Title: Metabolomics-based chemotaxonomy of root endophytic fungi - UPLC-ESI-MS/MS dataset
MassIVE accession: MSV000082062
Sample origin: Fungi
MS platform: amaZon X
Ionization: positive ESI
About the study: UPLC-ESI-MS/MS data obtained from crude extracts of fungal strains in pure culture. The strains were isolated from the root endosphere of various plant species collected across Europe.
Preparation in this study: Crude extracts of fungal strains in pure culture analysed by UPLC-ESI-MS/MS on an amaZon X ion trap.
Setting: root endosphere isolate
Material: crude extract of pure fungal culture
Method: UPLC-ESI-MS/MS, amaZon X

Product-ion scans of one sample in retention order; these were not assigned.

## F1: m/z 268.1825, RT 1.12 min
m/z: 225.9664 height: 0.154
m/z: 227.8362 height: 0.259
m/z: 231.0019 height: 0.168
m/z: 235.8868 height: 0.182
m/z: 237.9681 height: 0.244
m/z: 239.8070 height: 0.181
m/z: 243.8141 height: 0.171
m/z: 248.1181 height: 0.353
m/z: 248.9932 height: 1.000
m/z: 250.0318 height: 0.766

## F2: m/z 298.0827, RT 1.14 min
m/z: 136.0151 height: 1.000
m/z: 144.9532 height: 0.052
m/z: 162.9762 height: 0.054
m/z: 164.0317 height: 0.048
m/z: 179.9836 height: 0.230
m/z: 278.1108 height: 0.048
m/z: 278.9880 height: 0.098
m/z: 279.2700 height: 0.043
m/z: 279.9856 height: 0.587
m/z: 281.0283 height: 0.053

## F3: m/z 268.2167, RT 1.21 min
m/z: 149.9538 height: 0.214
m/z: 220.9647 height: 0.337
m/z: 239.9334 height: 0.209
m/z: 243.7983 height: 0.294
m/z: 248.0248 height: 0.667
m/z: 249.0166 height: 1.000
m/z: 249.7839 height: 0.282
m/z: 250.0445 height: 0.693
m/z: 251.0877 height: 0.411
m/z: 257.1618 height: 0.633

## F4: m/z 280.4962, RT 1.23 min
m/z: 147.9076 height: 0.075
m/z: 152.9870 height: 0.151
m/z: 179.9801 height: 1.000
m/z: 182.0016 height: 0.106
m/z: 238.0981 height: 0.066
m/z: 252.0292 height: 0.083
m/z: 255.8189 height: 0.094
m/z: 261.1180 height: 0.116
m/z: 262.0193 height: 0.118
m/z: 263.0712 height: 0.127

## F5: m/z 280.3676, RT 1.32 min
m/z: 109.0234 height: 0.071
m/z: 152.9857 height: 0.078
m/z: 179.9680 height: 1.000
m/z: 182.0177 height: 0.136
m/z: 247.9898 height: 0.084
m/z: 249.0994 height: 0.115
m/z: 255.8370 height: 0.089
m/z: 260.9940 height: 0.214
m/z: 262.0027 height: 0.094
m/z: 263.1567 height: 0.131

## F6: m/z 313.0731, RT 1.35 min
m/z: 109.1232 height: 0.437
m/z: 123.0870 height: 0.295
m/z: 219.1301 height: 0.529
m/z: 237.1253 height: 1.000
m/z: 257.1160 height: 0.378
m/z: 269.0675 height: 0.312
m/z: 293.1436 height: 0.690
m/z: 293.9097 height: 0.476
m/z: 294.1496 height: 0.430
m/z: 295.0819 height: 0.377

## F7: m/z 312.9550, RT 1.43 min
m/z: 109.1170 height: 0.317
m/z: 137.0175 height: 0.370
m/z: 237.1324 height: 1.000
m/z: 251.9986 height: 0.369
m/z: 266.0200 height: 0.253
m/z: 279.0170 height: 0.279
m/z: 293.0213 height: 0.478
m/z: 294.0297 height: 0.500
m/z: 294.2354 height: 0.285
m/z: 295.0741 height: 0.514

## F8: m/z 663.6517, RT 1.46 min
m/z: 495.2229 height: 0.196
m/z: 496.1972 height: 0.124
m/z: 497.2157 height: 0.041
m/z: 551.2451 height: 0.737
m/z: 552.2389 height: 0.255
m/z: 553.2332 height: 0.042
m/z: 607.2693 height: 1.000
m/z: 607.5884 height: 0.039
m/z: 608.2809 height: 0.264
m/z: 624.0506 height: 0.025

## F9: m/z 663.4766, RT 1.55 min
m/z: 495.2034 height: 0.182
m/z: 496.2117 height: 0.148
m/z: 551.2617 height: 0.717
m/z: 551.7501 height: 0.038
m/z: 552.2493 height: 0.279
m/z: 552.6259 height: 0.029
m/z: 607.2706 height: 1.000
m/z: 608.2731 height: 0.250
m/z: 615.8882 height: 0.034
m/z: 626.1178 height: 0.034

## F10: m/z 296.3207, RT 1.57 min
m/z: 163.0316 height: 0.299
m/z: 164.0214 height: 0.255
m/z: 176.9733 height: 0.215
m/z: 235.0421 height: 0.234
m/z: 259.0731 height: 0.298
m/z: 275.9617 height: 0.196
m/z: 277.0489 height: 1.000
m/z: 278.0781 height: 0.499
m/z: 278.9496 height: 0.581
m/z: 279.1638 height: 0.313

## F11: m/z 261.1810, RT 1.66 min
m/z: 136.0165 height: 0.084
m/z: 146.9708 height: 0.235
m/z: 174.0369 height: 0.021
m/z: 191.0219 height: 0.057
m/z: 233.0345 height: 0.383
m/z: 234.0387 height: 0.031
m/z: 242.0108 height: 0.077
m/z: 243.0332 height: 1.000
m/z: 243.9908 height: 0.121
m/z: 244.9592 height: 0.021

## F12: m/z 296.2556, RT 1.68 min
m/z: 201.7718 height: 0.183
m/z: 205.0840 height: 0.166
m/z: 235.0300 height: 0.280
m/z: 254.8345 height: 0.233
m/z: 260.0404 height: 0.159
m/z: 275.9929 height: 0.234
m/z: 277.0225 height: 1.000
m/z: 277.8351 height: 0.243
m/z: 278.0759 height: 0.419
m/z: 278.9938 height: 0.457

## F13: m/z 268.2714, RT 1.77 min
m/z: 150.0097 height: 0.284
m/z: 189.0566 height: 0.155
m/z: 209.0362 height: 0.179
m/z: 220.9477 height: 0.339
m/z: 225.0218 height: 0.180
m/z: 231.0261 height: 0.248
m/z: 247.9442 height: 0.251
m/z: 249.1346 height: 1.000
m/z: 249.7693 height: 0.214
m/z: 250.0050 height: 0.725

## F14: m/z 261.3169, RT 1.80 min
m/z: 135.9952 height: 0.029
m/z: 146.9940 height: 0.101
m/z: 174.0251 height: 0.021
m/z: 233.0196 height: 0.151
m/z: 240.9499 height: 0.020
m/z: 242.0573 height: 0.063
m/z: 243.0081 height: 1.000
m/z: 244.1059 height: 0.060

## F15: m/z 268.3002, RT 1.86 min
m/z: 136.9623 height: 0.120
m/z: 206.9538 height: 0.137
m/z: 218.8876 height: 0.115
m/z: 219.9300 height: 0.129
m/z: 221.8577 height: 0.116
m/z: 232.9960 height: 0.144
m/z: 248.1028 height: 0.215
m/z: 248.9587 height: 0.466
m/z: 250.0404 height: 1.000
m/z: 250.9767 height: 0.255

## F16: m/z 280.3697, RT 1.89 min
m/z: 100.0610 height: 0.127
m/z: 121.0308 height: 0.070
m/z: 147.0429 height: 0.071
m/z: 152.9837 height: 0.086
m/z: 179.9828 height: 1.000
m/z: 181.9766 height: 0.194
m/z: 251.9578 height: 0.091
m/z: 261.0187 height: 0.067
m/z: 262.0267 height: 0.173
m/z: 263.0653 height: 0.081

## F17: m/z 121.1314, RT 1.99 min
m/z: 103.0842 height: 1.000

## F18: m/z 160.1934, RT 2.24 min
m/z: 114.9011 height: 1.000
m/z: 139.8238 height: 0.851
m/z: 141.9033 height: 0.705
m/z: 142.9278 height: 0.460

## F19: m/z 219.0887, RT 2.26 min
m/z: 159.9949 height: 1.000
m/z: 177.0099 height: 0.032
m/z: 201.0118 height: 0.308
m/z: 202.0011 height: 0.303

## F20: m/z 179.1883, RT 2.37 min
m/z: 112.9479 height: 0.042
m/z: 121.0421 height: 0.036
m/z: 134.9966 height: 0.071
m/z: 158.9067 height: 1.000
m/z: 159.9287 height: 0.031
m/z: 176.8855 height: 0.114

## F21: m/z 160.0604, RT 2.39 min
m/z: 114.9233 height: 1.000
m/z: 117.8653 height: 0.105
m/z: 135.9234 height: 0.118
m/z: 139.9324 height: 0.082
m/z: 140.9919 height: 0.274
m/z: 141.8596 height: 0.586
m/z: 156.8345 height: 0.098

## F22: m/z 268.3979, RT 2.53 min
m/z: 107.0731 height: 0.309
m/z: 126.9593 height: 0.241
m/z: 208.9092 height: 0.284
m/z: 224.0879 height: 0.249
m/z: 248.0475 height: 0.503
m/z: 248.9148 height: 0.540
m/z: 249.9516 height: 0.891
m/z: 250.1998 height: 0.273
m/z: 251.0812 height: 0.692
m/z: 252.8532 height: 1.000

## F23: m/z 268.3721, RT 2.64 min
m/z: 168.0842 height: 0.206
m/z: 181.9214 height: 0.296
m/z: 189.0540 height: 0.226
m/z: 207.0404 height: 0.280
m/z: 224.8497 height: 0.192
m/z: 231.1449 height: 0.255
m/z: 249.1708 height: 0.574
m/z: 250.0550 height: 0.468
m/z: 250.9819 height: 0.211
m/z: 252.9112 height: 1.000

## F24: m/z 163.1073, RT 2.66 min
m/z: 106.0592 height: 0.214
m/z: 107.1466 height: 0.071
m/z: 117.0283 height: 0.106
m/z: 117.9394 height: 0.122
m/z: 118.9604 height: 0.178
m/z: 120.0690 height: 0.132
m/z: 132.8962 height: 0.042
m/z: 143.9659 height: 0.081
m/z: 144.9052 height: 0.324
m/z: 145.9697 height: 1.000

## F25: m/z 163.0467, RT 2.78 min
m/z: 105.9842 height: 0.090
m/z: 116.9794 height: 1.000
m/z: 118.0640 height: 0.348
m/z: 120.0527 height: 0.142
m/z: 135.0217 height: 0.111
m/z: 143.8853 height: 0.153
m/z: 145.8427 height: 0.436
m/z: 146.0327 height: 0.867

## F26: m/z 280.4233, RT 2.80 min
m/z: 136.9947 height: 0.102
m/z: 152.9267 height: 0.153
m/z: 180.0022 height: 1.000
m/z: 181.9736 height: 0.211
m/z: 235.8602 height: 0.131
m/z: 243.1179 height: 0.122
m/z: 247.9694 height: 0.097
m/z: 261.1019 height: 0.238
m/z: 262.0599 height: 0.104
m/z: 263.1176 height: 0.195

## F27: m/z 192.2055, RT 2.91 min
m/z: 147.9536 height: 0.191
m/z: 172.0111 height: 0.031
m/z: 173.0478 height: 0.022
m/z: 173.9962 height: 1.000

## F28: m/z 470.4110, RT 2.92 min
m/z: 325.9769 height: 0.129
m/z: 326.9890 height: 0.107
m/z: 353.9221 height: 0.052
m/z: 382.9867 height: 0.389
m/z: 383.9655 height: 0.100
m/z: 396.9708 height: 0.055
m/z: 397.9577 height: 1.000
m/z: 398.9632 height: 0.551
m/z: 399.9983 height: 0.104
m/z: 425.9348 height: 0.054

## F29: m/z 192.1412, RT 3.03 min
m/z: 129.9645 height: 0.020
m/z: 147.9805 height: 0.167
m/z: 171.9951 height: 0.034
m/z: 173.9521 height: 1.000

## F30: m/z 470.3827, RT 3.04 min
m/z: 325.9478 height: 0.101
m/z: 326.9675 height: 0.097
m/z: 382.9218 height: 0.349
m/z: 383.9353 height: 0.100
m/z: 396.9635 height: 0.047
m/z: 397.9930 height: 1.000
m/z: 398.9719 height: 0.588
m/z: 399.9849 height: 0.077
m/z: 425.9404 height: 0.073
m/z: 452.9818 height: 0.046

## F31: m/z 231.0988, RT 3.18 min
m/z: 144.9557 height: 0.094
m/z: 158.8362 height: 0.039
m/z: 171.0517 height: 0.039
m/z: 180.9918 height: 1.000
m/z: 181.9648 height: 0.096
m/z: 198.8985 height: 0.160
m/z: 209.8891 height: 0.066
m/z: 210.9756 height: 0.209
m/z: 211.1650 height: 0.042
m/z: 212.1497 height: 0.290

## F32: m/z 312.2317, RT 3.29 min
m/z: 145.0046 height: 0.585
m/z: 145.9902 height: 0.076
m/z: 175.0597 height: 0.060
m/z: 176.9882 height: 1.000
m/z: 177.9903 height: 0.083
m/z: 187.9836 height: 0.541
m/z: 188.9255 height: 0.097
m/z: 205.9821 height: 0.047
m/z: 293.1002 height: 0.066
m/z: 294.9982 height: 0.060

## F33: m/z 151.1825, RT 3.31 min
m/z: 119.0210 height: 0.128
m/z: 130.9113 height: 1.000
m/z: 131.8958 height: 0.730
m/z: 134.8659 height: 0.079
m/z: 142.0217 height: 0.086
m/z: 142.9282 height: 0.377
m/z: 148.8655 height: 0.186

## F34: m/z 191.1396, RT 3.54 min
m/z: 129.8835 height: 0.114
m/z: 130.0727 height: 0.067
m/z: 144.0219 height: 0.050
m/z: 148.0101 height: 0.403
m/z: 148.8690 height: 0.061
m/z: 160.9972 height: 0.087
m/z: 162.9592 height: 0.065
m/z: 171.0451 height: 0.061
m/z: 172.0297 height: 0.079
m/z: 172.9897 height: 1.000

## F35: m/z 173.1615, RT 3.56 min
m/z: 114.0842 height: 0.300
m/z: 129.0219 height: 0.550
m/z: 130.9312 height: 0.999
m/z: 135.1469 height: 0.337
m/z: 138.8935 height: 0.427
m/z: 140.9202 height: 0.654
m/z: 148.8628 height: 1.000
m/z: 149.8653 height: 0.435
m/z: 152.9505 height: 0.788
m/z: 153.9591 height: 0.548

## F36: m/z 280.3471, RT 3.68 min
m/z: 136.9752 height: 0.169
m/z: 179.9879 height: 1.000
m/z: 210.0697 height: 0.158
m/z: 219.9702 height: 0.615
m/z: 245.2135 height: 0.161
m/z: 247.0331 height: 0.796
m/z: 260.0037 height: 0.475
m/z: 261.0579 height: 0.480
m/z: 262.0103 height: 0.480
m/z: 263.0969 height: 0.347

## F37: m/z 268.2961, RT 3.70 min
m/z: 165.9607 height: 0.292
m/z: 206.9742 height: 0.386
m/z: 213.1133 height: 0.291
m/z: 224.0153 height: 0.362
m/z: 233.0516 height: 0.292
m/z: 234.0123 height: 0.353
m/z: 247.9745 height: 0.870
m/z: 249.0612 height: 0.711
m/z: 250.0502 height: 1.000
m/z: 251.0274 height: 0.616

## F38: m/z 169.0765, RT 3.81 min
m/z: 100.0250 height: 0.115
m/z: 113.1021 height: 0.324
m/z: 133.1137 height: 0.126
m/z: 138.9535 height: 0.182
m/z: 142.9583 height: 0.374
m/z: 143.9906 height: 0.105
m/z: 149.0046 height: 1.000
m/z: 149.8970 height: 0.079
m/z: 151.0226 height: 0.254

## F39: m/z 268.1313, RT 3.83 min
m/z: 112.0446 height: 0.423
m/z: 149.9795 height: 0.365
m/z: 161.1528 height: 0.459
m/z: 221.0483 height: 0.439
m/z: 224.0281 height: 0.522
m/z: 234.0543 height: 0.478
m/z: 235.9176 height: 0.372
m/z: 247.9950 height: 0.888
m/z: 249.0863 height: 0.781
m/z: 251.0640 height: 1.000

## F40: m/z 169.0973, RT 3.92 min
m/z: 139.0533 height: 0.352
m/z: 148.9624 height: 1.000
m/z: 150.9316 height: 0.402
m/z: 151.7717 height: 0.619

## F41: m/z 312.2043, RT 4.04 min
m/z: 144.9966 height: 0.729
m/z: 146.0181 height: 0.098
m/z: 162.0253 height: 0.044
m/z: 174.9904 height: 0.053
m/z: 176.9818 height: 1.000
m/z: 177.9970 height: 0.079
m/z: 187.9706 height: 0.579
m/z: 189.0139 height: 0.058
m/z: 205.9771 height: 0.055
m/z: 292.0369 height: 0.066

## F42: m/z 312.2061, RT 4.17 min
m/z: 145.0211 height: 0.575
m/z: 176.9670 height: 1.000
m/z: 187.9543 height: 0.392
m/z: 237.1215 height: 0.051
m/z: 254.0561 height: 0.075
m/z: 279.0742 height: 0.087
m/z: 292.0267 height: 0.372
m/z: 293.0598 height: 0.187
m/z: 293.9285 height: 0.055
m/z: 294.9899 height: 0.109

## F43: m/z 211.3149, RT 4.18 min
m/z: 138.9903 height: 0.170
m/z: 153.0478 height: 0.162
m/z: 162.9281 height: 0.160
m/z: 165.0844 height: 0.171
m/z: 167.8656 height: 0.197
m/z: 181.8103 height: 0.200
m/z: 183.0836 height: 0.129
m/z: 191.0423 height: 1.000
m/z: 192.0045 height: 0.173
m/z: 192.9628 height: 0.633

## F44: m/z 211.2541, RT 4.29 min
m/z: 133.0310 height: 0.319
m/z: 149.0821 height: 0.309
m/z: 150.9907 height: 0.198
m/z: 163.0539 height: 0.545
m/z: 165.1779 height: 0.211
m/z: 166.9918 height: 1.000
m/z: 179.1361 height: 0.206
m/z: 182.9794 height: 0.232
m/z: 191.1347 height: 0.844
m/z: 193.0319 height: 0.336

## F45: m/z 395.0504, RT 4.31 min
m/z: 258.0456 height: 0.165
m/z: 276.0616 height: 0.104
m/z: 315.0299 height: 0.042
m/z: 317.0903 height: 0.037
m/z: 329.0772 height: 0.029
m/z: 359.0777 height: 0.168
m/z: 360.1325 height: 0.056
m/z: 377.0867 height: 1.000
m/z: 378.1053 height: 0.220

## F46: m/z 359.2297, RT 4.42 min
m/z: 284.9961 height: 0.474
m/z: 286.0452 height: 0.079
m/z: 303.0206 height: 0.260
m/z: 303.9767 height: 0.075
m/z: 312.0551 height: 0.048
m/z: 321.0081 height: 0.063
m/z: 329.0906 height: 0.145
m/z: 330.1399 height: 0.029
m/z: 341.0502 height: 1.000
m/z: 342.0466 height: 0.162

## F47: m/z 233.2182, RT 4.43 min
m/z: 130.0398 height: 0.074
m/z: 156.0422 height: 0.997
m/z: 173.1284 height: 0.022
m/z: 174.0146 height: 0.240
m/z: 191.0710 height: 0.020
m/z: 215.0219 height: 1.000
m/z: 215.9862 height: 0.030

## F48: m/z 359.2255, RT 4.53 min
m/z: 280.0358 height: 0.153
m/z: 285.0354 height: 0.442
m/z: 298.0481 height: 0.260
m/z: 299.0614 height: 0.130
m/z: 302.9522 height: 0.174
m/z: 321.1091 height: 0.080
m/z: 339.0353 height: 0.659
m/z: 340.0629 height: 0.208
m/z: 341.0491 height: 1.000
m/z: 342.1017 height: 0.185

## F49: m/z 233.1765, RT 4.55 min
m/z: 130.0304 height: 0.065
m/z: 156.0369 height: 1.000
m/z: 173.0567 height: 0.053
m/z: 174.0558 height: 0.215
m/z: 190.0543 height: 0.038
m/z: 215.0240 height: 0.753

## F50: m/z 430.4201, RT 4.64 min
m/z: 275.0145 height: 0.172
m/z: 293.0293 height: 0.301
m/z: 369.9573 height: 0.281
m/z: 371.0196 height: 0.228
m/z: 393.0722 height: 0.321
m/z: 395.0653 height: 0.259
m/z: 411.0701 height: 1.000
m/z: 412.0867 height: 0.756
m/z: 413.0248 height: 0.557
m/z: 414.0447 height: 0.221

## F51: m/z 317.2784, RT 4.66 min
m/z: 256.0576 height: 0.044
m/z: 257.2020 height: 0.046
m/z: 258.0150 height: 1.000
m/z: 259.0547 height: 0.046
m/z: 270.0384 height: 0.043
m/z: 283.0275 height: 0.046
m/z: 284.0196 height: 0.153
m/z: 298.0999 height: 0.134
m/z: 299.0402 height: 0.114
m/z: 299.9866 height: 0.083

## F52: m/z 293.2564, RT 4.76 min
m/z: 192.0546 height: 0.050
m/z: 234.0369 height: 0.087
m/z: 258.0833 height: 0.104
m/z: 275.0665 height: 1.000
m/z: 276.0491 height: 0.222

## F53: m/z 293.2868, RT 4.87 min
m/z: 192.0209 height: 0.026
m/z: 234.0306 height: 0.082
m/z: 258.0231 height: 0.100
m/z: 258.9960 height: 0.023
m/z: 275.0545 height: 1.000
m/z: 276.0724 height: 0.219

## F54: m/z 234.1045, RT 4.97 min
m/z: 172.9962 height: 1.000
m/z: 173.9964 height: 0.098
m/z: 177.9813 height: 0.353
m/z: 191.0154 height: 0.118
m/z: 191.9833 height: 0.029
m/z: 214.9445 height: 0.059
m/z: 216.0312 height: 0.063

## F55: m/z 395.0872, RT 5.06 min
m/z: 162.0251 height: 0.174
m/z: 234.0247 height: 0.157
m/z: 258.0385 height: 0.272
m/z: 317.0402 height: 0.414
m/z: 341.0695 height: 0.235
m/z: 359.0811 height: 0.952
m/z: 360.0851 height: 0.240
m/z: 375.0978 height: 0.182
m/z: 377.0827 height: 1.000
m/z: 378.0636 height: 0.263

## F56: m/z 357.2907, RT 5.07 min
m/z: 282.9625 height: 0.087
m/z: 293.0048 height: 0.070
m/z: 294.0681 height: 0.043
m/z: 300.9879 height: 0.280
m/z: 301.9693 height: 0.076
m/z: 309.0552 height: 1.000
m/z: 310.0397 height: 0.323
m/z: 318.9660 height: 0.058
m/z: 339.0558 height: 0.178
m/z: 340.0655 height: 0.052

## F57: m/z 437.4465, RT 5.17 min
m/z: 258.0545 height: 0.101
m/z: 259.0551 height: 0.026
m/z: 401.1255 height: 0.149
m/z: 402.1390 height: 0.028
m/z: 419.0923 height: 1.000
m/z: 420.0808 height: 0.283
m/z: 421.1199 height: 0.047

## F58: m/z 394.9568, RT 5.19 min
m/z: 234.0426 height: 0.057
m/z: 258.0249 height: 0.124
m/z: 259.0630 height: 0.109
m/z: 357.0778 height: 0.051
m/z: 359.0782 height: 0.115
m/z: 361.1210 height: 0.084
m/z: 375.1122 height: 1.000
m/z: 376.0768 height: 0.224
m/z: 377.0731 height: 0.309
m/z: 378.0241 height: 0.055

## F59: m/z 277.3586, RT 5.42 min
m/z: 218.0915 height: 0.052
m/z: 242.0511 height: 0.113
m/z: 259.0591 height: 1.000
m/z: 260.0697 height: 0.206

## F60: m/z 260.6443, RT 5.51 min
m/z: 203.9959 height: 0.037
m/z: 242.0270 height: 1.000
m/z: 243.0224 height: 0.192
m/z: 244.0716 height: 0.834
